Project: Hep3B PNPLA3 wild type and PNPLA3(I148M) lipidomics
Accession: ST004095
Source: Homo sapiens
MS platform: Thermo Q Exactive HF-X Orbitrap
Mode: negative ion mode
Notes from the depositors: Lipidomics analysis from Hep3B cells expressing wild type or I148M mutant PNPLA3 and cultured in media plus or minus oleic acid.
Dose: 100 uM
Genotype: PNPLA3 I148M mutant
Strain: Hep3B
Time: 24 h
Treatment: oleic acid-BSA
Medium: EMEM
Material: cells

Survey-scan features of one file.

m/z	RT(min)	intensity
859.5855	14.13	1.8e5
843.5932	14.13	7.4e4
778.6367	14.13	7.3e4
817.6164	14.13	7.0e4
407.1688	14.13	5.9e4
737.5815	14.13	5.4e4
224.8800	14.13	5.0e4
312.1721	14.13	4.1e4
908.5569	14.13	4.0e4
314.1124	14.13	3.7e4
685.5057	14.13	3.6e4
485.0000	14.15	9.8e4
917.6135	14.15	9.7e4
714.5441	14.15	6.7e4
715.6133	14.15	6.0e4
214.4931	14.15	5.6e4
815.6044	14.16	1.8e5
904.5308	14.16	1.8e5
898.5150	14.16	1.1e5
972.5180	14.16	8.8e4
304.9140	14.16	8.0e4
719.5863	14.16	7.2e4
752.5607	14.16	5.9e4
1351.8463	14.16	5.7e4
1034.4895	14.16	5.1e4
853.5306	14.16	4.0e4
665.6208	14.16	3.8e4
1397.8524	14.18	3.2e5
816.6127	14.18	1.6e5
1096.8572	14.18	1.4e5
811.5819	14.18	8.6e4
932.6387	14.18	7.5e4
966.5008	14.18	6.3e4
1465.8386	14.18	5.1e4
1040.5046	14.18	4.8e4
959.5941	14.18	4.3e4
748.6171	14.18	3.9e4
865.5797	14.19	6.7e4
730.5394	14.19	4.7e4
674.4845	14.19	4.6e4
1024.6606	14.21	7.5e4
657.4751	14.21	6.3e4
882.5429	14.21	5.2e4
1232.7489	14.21	5.2e4
1352.8512	14.21	3.9e4
528.4696	14.21	3.7e4
965.6206	14.22	5.3e4
653.5483	14.22	3.6e4
897.6317	14.24	2.0e5
934.6542	14.24	1.1e5
991.6576	14.24	3.6e4
1196.7885	14.25	2.9e5
844.6081	14.25	2.4e5
840.6132	14.25	2.1e5
826.6406	14.25	1.2e5
590.5524	14.25	5.6e4
1166.5246	14.25	4.6e4
866.6293	14.27	1.0e5
1104.5562	14.27	5.2e4
1172.5448	14.27	3.7e4
485.4197	14.27	3.7e4
757.5586	14.29	1.9e5
743.6034	14.29	1.8e5
769.6239	14.29	1.1e5
1036.5702	14.29	9.8e4
1368.8451	14.29	6.0e4
871.6164	14.30	2.9e5
832.6822	14.30	1.1e5
884.6289	14.30	1.0e5
916.5701	14.30	9.4e4
939.6048	14.30	7.4e4
825.6489	14.30	5.1e4
539.5050	14.30	4.4e4
968.5822	14.31	3.1e5
888.5741	14.31	2.1e5
946.5870	14.31	8.2e4
935.6588	14.31	6.0e4
881.5330	14.31	5.2e4
829.5942	14.31	4.6e4
834.0561	14.31	3.6e4
995.6012	14.33	1.2e5
875.5805	14.33	1.2e5
832.5332	14.33	1.1e5
965.6405	14.33	1.1e5
1030.5528	14.33	8.8e4
787.5317	14.33	6.8e4
523.5097	14.33	6.7e4
867.6318	14.33	6.0e4
903.6046	14.33	4.9e4
481.3320	14.34	1.5e5
673.4817	14.34	1.1e5
806.6307	14.34	1.0e5
344.9790	14.34	7.2e4
800.6263	14.36	2.2e5
974.5343	14.36	7.2e4
906.5468	14.37	2.9e5
874.5782	14.37	2.9e5
988.5803	14.37	1.8e5
823.5906	14.37	1.5e5
968.5205	14.37	1.1e5
